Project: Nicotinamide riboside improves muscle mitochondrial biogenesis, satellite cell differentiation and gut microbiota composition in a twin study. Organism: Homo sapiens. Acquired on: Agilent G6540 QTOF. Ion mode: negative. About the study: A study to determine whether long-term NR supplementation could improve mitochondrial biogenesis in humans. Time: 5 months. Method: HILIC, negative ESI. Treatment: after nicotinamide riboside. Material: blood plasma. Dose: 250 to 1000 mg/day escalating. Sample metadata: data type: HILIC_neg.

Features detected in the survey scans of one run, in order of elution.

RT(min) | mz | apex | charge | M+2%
1.68 | 827.014 | 1.0e3 | - | -
1.69 | 611.001 | 1.3e3 | - | -
1.69 | 280.991 | 1.3e3 | - | -
1.69 | 859.006 | 1.2e3 | - | -
1.69 | 488.989 | 1.2e3 | - | -
1.70 | 340.991 | 1.5e3 | - | -
1.70 | 969.008 | 1.0e3 | - | -
1.71 | 661.003 | 1.2e3 | - | -
1.71 | 416.990 | 1.1e3 | - | -
1.71 | 724.993 | 1.1e3 | - | -
1.71 | 761.007 | 1.1e3 | - | -
1.71 | 833.004 | 1.1e3 | - | -
1.72 | 727.001 | 1.1e3 | - | -
1.74 | 524.990 | 1.4e3 | - | -
1.75 | 558.988 | 1.3e3 | - | -
1.75 | 715.001 | 1.2e3 | - | -
1.75 | 787.003 | 1.1e3 | - | -
1.77 | 328.990 | 1.1e3 | - | -
1.77 | 763.001 | 1.1e3 | - | -
1.78 | 342.993 | 1.2e3 | - | -
1.78 | 711.004 | 1.1e3 | - | -
1.79 | 645.004 | 1.4e3 | - | -
1.79 | 695.002 | 1.1e3 | - | -
1.79 | 733.000 | 1.1e3 | - | -
1.79 | 266.991 | 1.1e3 | - | -
1.80 | 336.986 | 1.2e3 | - | -
1.80 | 1033.991 | 1.1e3 | - | -
1.81 | 615.000 | 1.3e3 | - | -
1.81 | 344.989 | 1.2e3 | - | -
1.81 | 755.000 | 1.1e3 | - | -
1.82 | 476.992 | 1.4e3 | - | -
1.83 | 579.003 | 1.4e3 | - | -
1.83 | 627.000 | 1.2e3 | - | -
1.84 | 500.992 | 1.3e3 | - | -
1.84 | 721.002 | 1.2e3 | - | -
1.84 | 713.003 | 1.2e3 | - | -
1.84 | 875.007 | 1.1e3 | - | -
1.84 | 831.005 | 1.0e3 | - | -
1.85 | 388.993 | 1.3e3 | - | -
1.85 | 561.000 | 1.3e3 | - | -
1.85 | 757.007 | 1.0e3 | - | -
1.86 | 699.004 | 1.4e3 | - | -
1.86 | 284.992 | 1.4e3 | - | -
1.86 | 280.991 | 1.1e3 | - | -
1.87 | 426.991 | 1.5e3 | - | -
1.87 | 87.009 | 1.4e3 | - | -
1.87 | 412.990 | 1.4e3 | - | -
1.87 | 725.002 | 1.2e3 | - | -
1.87 | 286.989 | 1.1e3 | - | -
1.87 | 680.993 | 1.1e3 | - | -
1.87 | 671.005 | 1.1e3 | - | -
1.87 | 599.251 | 1.1e3 | - | -
1.87 | 635.004 | 1.1e3 | - | -
1.88 | 334.990 | 1.4e3 | - | -
1.88 | 747.001 | 1.3e3 | - | -
1.88 | 502.292 | 1.2e3 | - | -
1.88 | 667.005 | 1.2e3 | - | -
1.88 | 743.001 | 1.2e3 | - | -
1.88 | 845.003 | 1.1e3 | - | -
1.89 | 707.001 | 1.2e3 | 1 | -
1.89 | 855.008 | 1.2e3 | - | -
1.89 | 783.004 | 1.2e3 | - | -
1.89 | 693.001 | 1.2e3 | - | -
1.89 | 761.000 | 1.1e3 | - | -
1.90 | 823.004 | 1.1e3 | - | -
1.90 | 765.000 | 1.1e3 | - | -
1.90 | 290.988 | 1.1e3 | - | -
1.90 | 779.001 | 1.1e3 | - | -
1.91 | 506.993 | 1.4e3 | - | -
1.91 | 739.000 | 1.1e3 | - | -
1.91 | 901.009 | 1.0e3 | - | -
1.91 | 266.990 | 1.0e3 | - | -
1.91 | 951.005 | 1.0e3 | - | -
1.92 | 312.992 | 1.3e3 | - | -
1.92 | 362.993 | 1.0e3 | - | -
1.93 | 579.003 | 1.2e3 | - | -
1.93 | 745.000 | 1.2e3 | - | -
1.93 | 701.008 | 1.1e3 | - | -
1.93 | 813.003 | 1.1e3 | - | -
1.94 | 424.990 | 1.5e3 | - | -
1.94 | 386.992 | 1.4e3 | - | -
1.94 | 364.990 | 1.4e3 | - | -
1.94 | 757.010 | 1.1e3 | - | -
1.94 | 494.992 | 1.1e3 | - | -
1.95 | 569.005 | 1.4e3 | - | -
1.95 | 334.991 | 1.4e3 | - | -
1.95 | 598.991 | 1.4e3 | - | -
1.95 | 625.000 | 1.2e3 | - | -
1.95 | 679.003 | 1.2e3 | - | -
1.96 | 380.991 | 1.4e3 | - | -
1.96 | 733.001 | 1.3e3 | - | -
1.96 | 392.991 | 1.3e3 | - | -
1.97 | 577.000 | 1.2e3 | - | -
1.97 | 274.991 | 1.2e3 | - | -
1.97 | 713.001 | 1.2e3 | - | -
1.97 | 252.987 | 1.1e3 | - | -
1.98 | 346.993 | 1.5e3 | - | -
1.98 | 394.988 | 1.4e3 | - | -
1.98 | 639.003 | 1.4e3 | - | -
1.98 | 889.007 | 1.0e3 | - | -
